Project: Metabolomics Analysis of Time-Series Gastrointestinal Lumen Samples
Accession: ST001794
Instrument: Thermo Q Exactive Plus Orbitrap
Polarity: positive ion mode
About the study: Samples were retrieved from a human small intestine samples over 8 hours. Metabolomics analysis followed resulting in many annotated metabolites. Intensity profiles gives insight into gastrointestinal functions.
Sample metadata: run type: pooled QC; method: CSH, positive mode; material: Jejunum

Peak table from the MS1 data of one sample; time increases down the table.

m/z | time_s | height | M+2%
158.965 | 225 | 2.8e5 | -
210.111 | 225 | 2.5e5 | -
459.203 | 225 | 2.5e5 | -
224.202 | 225 | 2.2e5 | -
734.538 | 225 | 2.1e5 | -
241.174 | 225 | 2.0e5 | -
411.433 | 225 | 2.0e5 | -
527.190 | 225 | 1.9e5 | -
428.313 | 225 | 1.7e5 | -
167.035 | 225 | 1.7e5 | -
218.152 | 225 | 1.6e5 | -
281.268 | 225 | 1.6e5 | -
727.565 | 225 | 1.5e5 | -
425.448 | 226 | 5.2e5 | -
376.299 | 226 | 4.5e5 | -
439.464 | 226 | 4.4e5 | -
336.252 | 226 | 2.5e5 | -
755.563 | 226 | 1.8e5 | -
391.214 | 226 | 1.5e5 | -
294.244 | 226 | 1.5e5 | -
398.376 | 226 | 1.4e5 | -
298.275 | 226 | 1.8e5 | -
702.216 | 226 | 1.7e5 | -
750.604 | 227 | 1.6e5 | -
442.427 | 228 | 6.6e5 | -
449.339 | 228 | 3.7e5 | 32
419.351 | 228 | 3.3e5 | -
804.550 | 229 | 2.0e5 | -
198.178 | 229 | 2.8e5 | -
781.579 | 229 | 1.0e6 | 15
764.552 | 229 | 6.3e5 | 9
786.535 | 229 | 3.2e5 | -
808.516 | 229 | 2.6e5 | -
464.285 | 229 | 1.8e5 | -
444.406 | 229 | 1.5e5 | -
746.542 | 230 | 2.5e5 | -
722.515 | 230 | 1.8e5 | -
301.196 | 230 | 1.8e5 | -
196.160 | 230 | 1.5e5 | -
214.147 | 230 | 7.0e5 | -
337.275 | 230 | 4.2e5 | -
196.181 | 230 | 1.9e5 | -
214.063 | 230 | 1.5e5 | -
785.583 | 230 | 1.5e5 | -
762.508 | 231 | 7.3e5 | 11
784.490 | 231 | 6.1e5 | -
139.124 | 231 | 7.1e5 | -
803.547 | 231 | 3.8e5 | -
992.745 | 231 | 3.6e5 | 23
997.700 | 231 | 3.4e5 | -
430.245 | 231 | 2.4e5 | -
852.477 | 231 | 2.0e5 | -
1020.774 | 231 | 1.7e5 | -
585.415 | 232 | 6.7e5 | -
747.591 | 232 | 3.6e5 | -
589.452 | 232 | 2.2e5 | -
547.405 | 232 | 1.8e5 | -
502.346 | 233 | 3.7e5 | -
503.350 | 233 | 2.2e5 | -
603.468 | 233 | 2.1e5 | -
214.032 | 234 | 6.6e5 | -
214.113 | 234 | 1.6e5 | -
391.256 | 234 | 1.5e5 | -
306.280 | 234 | 6.3e5 | -
722.515 | 234 | 3.3e5 | -
710.538 | 234 | 2.5e5 | -
314.307 | 234 | 2.2e5 | -
757.552 | 234 | 2.2e5 | -
265.254 | 234 | 1.5e5 | -
214.150 | 235 | 5.4e5 | -
597.415 | 235 | 2.3e5 | -
460.365 | 235 | 4.3e5 | -
753.581 | 235 | 1.8e5 | -
488.397 | 236 | 1.8e5 | -
466.382 | 236 | 1.4e5 | -
506.423 | 237 | 5.3e5 | -
520.438 | 237 | 3.9e5 | -
196.180 | 237 | 1.6e5 | -
214.958 | 237 | 1.6e5 | -
213.229 | 237 | 1.6e5 | -
429.242 | 238 | 7.6e5 | 6
540.892 | 238 | 2.0e5 | -
352.899 | 238 | 2.7e5 | -
252.047 | 238 | 1.9e5 | -
804.550 | 238 | 1.5e5 | -
360.325 | 239 | 2.4e5 | -
139.124 | 239 | 6.9e5 | -
457.273 | 239 | 1.7e5 | -
398.899 | 239 | 1.5e5 | -
288.923 | 240 | 6.5e5 | -
214.113 | 240 | 1.8e5 | -
937.584 | 240 | 1.8e5 | -
534.875 | 240 | 1.6e5 | -
608.879 | 240 | 1.7e5 | -
214.102 | 241 | 1.0e6 | -
214.075 | 241 | 4.6e5 | -
196.181 | 241 | 1.8e5 | -
198.197 | 241 | 1.7e5 | -
466.887 | 241 | 1.6e5 | -
214.035 | 241 | 6.4e5 | -
962.676 | 241 | 5.8e5 | 26
356.911 | 241 | 2.8e5 | -
220.935 | 242 | 2.7e5 | -
214.068 | 242 | 2.3e5 | -
214.117 | 242 | 1.6e5 | -
485.362 | 243 | 1.8e5 | -
753.581 | 243 | 1.5e5 | -
736.554 | 243 | 2.3e5 | -
729.581 | 244 | 5.5e5 | 21
686.538 | 244 | 1.8e5 | -
1175.874 | 245 | 1.0e6 | 40
667.419 | 245 | 1.0e6 | 12
139.124 | 245 | 7.6e5 | -
714.570 | 245 | 3.0e5 | -
488.449 | 245 | 2.7e5 | -
414.302 | 245 | 2.2e5 | -
460.417 | 245 | 2.1e5 | -
989.710 | 245 | 2.0e5 | -
735.406 | 245 | 1.8e5 | -
140.069 | 245 | 1.8e5 | -
167.155 | 245 | 1.8e5 | -
475.464 | 245 | 5.9e5 | -
433.417 | 245 | 5.5e5 | -
615.405 | 245 | 4.5e5 | -
489.480 | 245 | 4.4e5 | -
214.113 | 245 | 1.6e5 | -
738.507 | 246 | 1.5e5 | -
214.031 | 246 | 6.2e5 | -
716.569 | 246 | 3.0e5 | -
481.378 | 246 | 2.3e5 | -
796.526 | 246 | 1.7e5 | -
698.559 | 246 | 1.7e5 | -
214.110 | 247 | 3.2e5 | -
738.552 | 247 | 1.4e5 | -
198.182 | 247 | 3.4e5 | -
278.894 | 248 | 2.0e5 | -
472.904 | 248 | 2.5e5 | -
424.898 | 248 | 2.1e5 | -
430.245 | 248 | 1.9e5 | -
142.004 | 249 | 4.1e5 | -
608.468 | 249 | 1.7e5 | -
604.452 | 249 | 4.1e5 | -
517.347 | 249 | 4.0e5 | -
562.405 | 249 | 3.9e5 | -
214.113 | 249 | 2.0e5 | -
618.468 | 250 | 4.3e5 | -
828.477 | 250 | 1.4e5 | -
698.515 | 250 | 1.6e5 | -
738.508 | 251 | 6.3e5 | -
729.581 | 251 | 4.2e5 | -
760.490 | 251 | 4.1e5 | -
306.280 | 251 | 3.8e5 | -
734.536 | 251 | 3.7e5 | -
756.518 | 251 | 2.5e5 | -
694.543 | 251 | 2.3e5 | -
214.148 | 252 | 6.1e5 | -
675.546 | 253 | 2.7e5 | -
214.033 | 254 | 6.9e5 | -
214.151 | 254 | 4.8e5 | -
764.523 | 254 | 2.9e5 | -
786.506 | 254 | 2.2e5 | -
742.541 | 255 | 9.7e5 | 13
139.124 | 256 | 7.8e5 | -
601.446 | 256 | 4.2e5 | -
712.554 | 256 | 4.2e5 | -
420.887 | 256 | 3.4e5 | -
217.106 | 256 | 1.5e5 | -
125.108 | 257 | 4.0e5 | -
214.145 | 257 | 3.9e5 | -
804.553 | 257 | 2.0e5 | -
252.047 | 257 | 1.8e5 | -
225.197 | 257 | 1.7e5 | -
534.875 | 257 | 1.5e5 | -
225.210 | 257 | 1.8e5 | -
214.116 | 257 | 1.6e5 | -
340.359 | 258 | 2.9e5 | -
214.957 | 258 | 1.6e5 | -
213.229 | 258 | 1.5e5 | -
869.652 | 259 | 5.8e5 | 17
605.320 | 259 | 2.2e5 | -
678.510 | 259 | 2.1e5 | -
741.295 | 259 | 1.5e5 | -
701.562 | 259 | 1.4e5 | -
615.348 | 260 | 5.9e5 | -
677.319 | 260 | 2.2e5 | -
609.331 | 260 | 2.1e5 | -
683.336 | 260 | 1.9e5 | -
457.391 | 260 | 1.2e6 | -
214.149 | 260 | 7.4e5 | -
537.332 | 260 | 6.5e5 | 28
530.480 | 260 | 6.1e5 | -
366.375 | 260 | 5.6e5 | -
214.075 | 260 | 4.6e5 | -
751.323 | 260 | 2.9e5 | -
488.432 | 260 | 2.1e5 | -
541.344 | 260 | 2.1e5 | -
710.494 | 261 | 2.2e5 | -
516.465 | 261 | 1.9e5 | -
752.540 | 261 | 1.5e5 | -
780.557 | 261 | 2.5e5 | -
350.256 | 261 | 2.3e5 | -
422.328 | 261 | 2.0e5 | -
259.149 | 262 | 7.1e5 | -
925.753 | 262 | 3.2e5 | -
810.576 | 262 | 2.4e5 | -
472.475 | 262 | 2.2e5 | -
466.301 | 262 | 1.8e5 | -
732.565 | 262 | 1.6e5 | -
449.398 | 262 | 1.4e5 | -
429.374 | 262 | 7.4e5 | -
748.557 | 262 | 3.5e5 | -
494.413 | 262 | 2.5e5 | -
294.244 | 262 | 1.5e5 | -
139.124 | 263 | 7.5e5 | -
131.163 | 263 | 5.8e5 | -
492.443 | 263 | 2.8e5 | -
448.352 | 263 | 2.6e5 | -
448.393 | 263 | 2.2e5 | -
196.181 | 263 | 1.6e5 | -
469.367 | 263 | 8.8e5 | -
214.034 | 263 | 7.0e5 | -
297.263 | 263 | 1.6e5 | -
472.438 | 263 | 9.9e5 | -
427.380 | 263 | 4.6e5 | -
444.407 | 263 | 4.3e5 | -
548.470 | 263 | 3.0e5 | -
514.485 | 263 | 2.8e5 | -
528.501 | 263 | 1.8e5 | -
705.581 | 263 | 1.8e5 | -
359.328 | 263 | 1.5e5 | -
449.362 | 264 | 4.3e5 | -
390.338 | 264 | 5.2e5 | -
435.396 | 264 | 4.0e5 | -
294.940 | 264 | 2.4e5 | -
362.928 | 265 | 5.9e5 | -
214.106 | 265 | 4.7e5 | -
431.354 | 265 | 2.6e5 | -
442.356 | 265 | 2.6e5 | -
429.242 | 265 | 7.4e5 | -
415.274 | 265 | 2.4e5 | -
804.554 | 265 | 2.2e5 | -
704.525 | 265 | 2.1e5 | -
346.882 | 265 | 1.6e5 | -
534.874 | 265 | 1.6e5 | -
356.911 | 266 | 2.7e5 | -
196.182 | 266 | 1.5e5 | -
139.124 | 266 | 7.1e5 | -
772.553 | 266 | 3.5e5 | -
758.534 | 266 | 2.1e5 | -
736.552 | 267 | 3.6e5 | -
754.542 | 267 | 2.4e5 | -
414.302 | 267 | 1.8e5 | -
447.349 | 268 | 8.5e5 | -
441.336 | 268 | 2.7e5 | -
759.628 | 268 | 1.7e5 | -
469.331 | 268 | 7.3e5 | -
214.150 | 268 | 5.2e5 | -
534.454 | 268 | 3.4e5 | -
318.242 | 268 | 2.5e5 | -
457.310 | 268 | 2.1e5 | -
424.899 | 268 | 2.0e5 | -
140.069 | 268 | 1.8e5 | -
430.245 | 268 | 1.7e5 | -
692.525 | 268 | 1.5e5 | -
352.899 | 270 | 2.9e5 | -
608.879 | 270 | 2.0e5 | -
252.047 | 270 | 1.7e5 | -
196.162 | 270 | 1.6e5 | -
462.148 | 270 | 4.1e5 | 22
420.887 | 270 | 2.9e5 | -
488.875 | 270 | 1.8e5 | -
398.899 | 270 | 1.5e5 | -
689.559 | 271 | 3.2e5 | -
135.102 | 271 | 6.1e5 | -
730.541 | 272 | 8.5e5 | 15
139.124 | 272 | 7.3e5 | -
688.554 | 272 | 4.2e5 | -
781.561 | 272 | 2.0e5 | -
714.555 | 272 | 9.0e5 | 10
718.541 | 273 | 4.4e5 | 11
570.550 | 273 | 1.8e5 | -
214.036 | 274 | 5.5e5 | -
808.573 | 275 | 1.5e5 | -
758.533 | 275 | 7.1e5 | 13
737.555 | 275 | 5.4e5 | -
618.515 | 275 | 5.2e5 | -
759.628 | 275 | 4.8e5 | 10
414.302 | 275 | 2.5e5 | -
815.691 | 275 | 1.7e5 | -
196.181 | 275 | 1.6e5 | -
214.120 | 275 | 1.5e5 | -
801.675 | 275 | 1.5e5 | -
553.392 | 275 | 1.1e6 | 5
576.468 | 275 | 8.3e5 | -
632.531 | 275 | 5.0e5 | -
826.522 | 275 | 2.5e5 | -
696.560 | 276 | 6.2e5 | -
214.071 | 276 | 3.1e5 | -
561.397 | 276 | 2.4e5 | -
778.539 | 277 | 1.8e5 | -
187.058 | 277 | 2.0e5 | -
436.329 | 278 | 1.8e5 | -
214.036 | 278 | 5.0e5 | -
734.581 | 278 | 2.5e5 | -
214.110 | 278 | 2.4e5 | -
806.573 | 279 | 7.7e5 | -
803.546 | 279 | 4.7e5 | -
802.539 | 279 | 3.1e5 | -
188.055 | 279 | 2.7e5 | -
214.068 | 280 | 1.5e5 | -
214.030 | 280 | 4.4e5 | -
786.576 | 281 | 1.7e5 | -
196.160 | 281 | 1.5e5 | -
430.915 | 282 | 5.3e5 | -
385.348 | 282 | 2.9e5 | -
196.181 | 282 | 1.7e5 | -
739.577 | 282 | 1.4e5 | -
717.595 | 282 | 9.4e5 | 12
978.765 | 282 | 2.1e5 | 18
512.506 | 283 | 7.3e5 | -
534.875 | 283 | 1.9e5 | -
214.033 | 283 | 7.1e5 | -
755.560 | 283 | 2.4e5 | -
430.245 | 283 | 2.1e5 | -
768.557 | 284 | 2.1e5 | -
738.552 | 284 | 9.0e5 | 14
198.178 | 284 | 3.2e5 | -
716.570 | 285 | 6.5e5 | -
804.553 | 285 | 3.6e5 | -
513.510 | 285 | 2.9e5 | -
214.150 | 285 | 5.9e5 | -
788.631 | 286 | 8.1e5 | 15
983.720 | 286 | 2.9e5 | 28
810.614 | 286 | 1.7e5 | -
258.099 | 287 | 1.7e5 | -
466.887 | 288 | 1.9e5 | -
214.146 | 289 | 6.4e5 | -
846.528 | 289 | 1.8e5 | -
778.539 | 289 | 3.6e5 | -
725.560 | 289 | 3.4e5 | -
744.557 | 289 | 6.4e5 | -
214.036 | 289 | 5.3e5 | -
540.892 | 290 | 2.3e5 | -
214.068 | 290 | 1.8e5 | -
896.543 | 293 | 2.9e5 | -
196.181 | 293 | 2.0e5 | -
862.629 | 293 | 2.8e5 | -
577.522 | 294 | 3.1e5 | -
854.580 | 294 | 2.2e5 | -
201.645 | 294 | 1.9e5 | -
805.558 | 294 | 1.5e5 | -
770.573 | 294 | 6.9e5 | -
728.524 | 294 | 4.4e5 | -
755.560 | 294 | 4.3e5 | -
536.506 | 294 | 3.2e5 | -
201.640 | 294 | 3.2e5 | -
201.891 | 294 | 1.5e5 | -
214.103 | 295 | 1.1e6 | -
494.413 | 295 | 2.1e5 | -
359.329 | 295 | 1.9e5 | -
297.263 | 295 | 1.5e5 | -
220.052 | 295 | 1.5e5 | -
718.542 | 295 | 1.4e5 | -
214.147 | 295 | 7.1e5 | -
405.374 | 295 | 6.8e5 | -
796.598 | 295 | 3.1e5 | -
554.517 | 295 | 2.4e5 | -
780.556 | 295 | 1.7e5 | -
184.074 | 295 | 1.5e5 | -
304.180 | 295 | 1.5e5 | -
338.343 | 295 | 7.1e5 | -
399.363 | 295 | 6.9e5 | -
909.550 | 295 | 6.6e5 | 15
887.568 | 295 | 5.5e5 | -
282.280 | 295 | 4.5e5 | -
776.584 | 295 | 4.4e5 | -
729.594 | 295 | 4.3e5 | -
236.169 | 295 | 3.8e5 | -
140.069 | 295 | 3.6e5 | -
343.333 | 295 | 3.3e5 | -
801.552 | 295 | 2.7e5 | -
603.538 | 295 | 2.4e5 | -
509.404 | 295 | 1.9e5 | -
832.589 | 296 | 1.1e6 | 19
904.595 | 296 | 9.9e5 | 17
395.369 | 296 | 9.1e5 | -
220.935 | 296 | 3.5e5 | -
507.404 | 296 | 2.5e5 | -
298.275 | 296 | 2.1e5 | -
218.921 | 296 | 1.8e5 | -
794.573 | 296 | 1.6e5 | -
214.033 | 296 | 6.7e5 | -
142.004 | 297 | 3.8e5 | -
502.449 | 297 | 1.9e5 | -
880.595 | 297 | 1.8e5 | -
625.554 | 297 | 1.7e5 | -
655.529 | 297 | 1.6e5 | -
696.559 | 297 | 2.5e5 | -
341.318 | 297 | 2.3e5 | -
242.122 | 297 | 2.2e5 | -
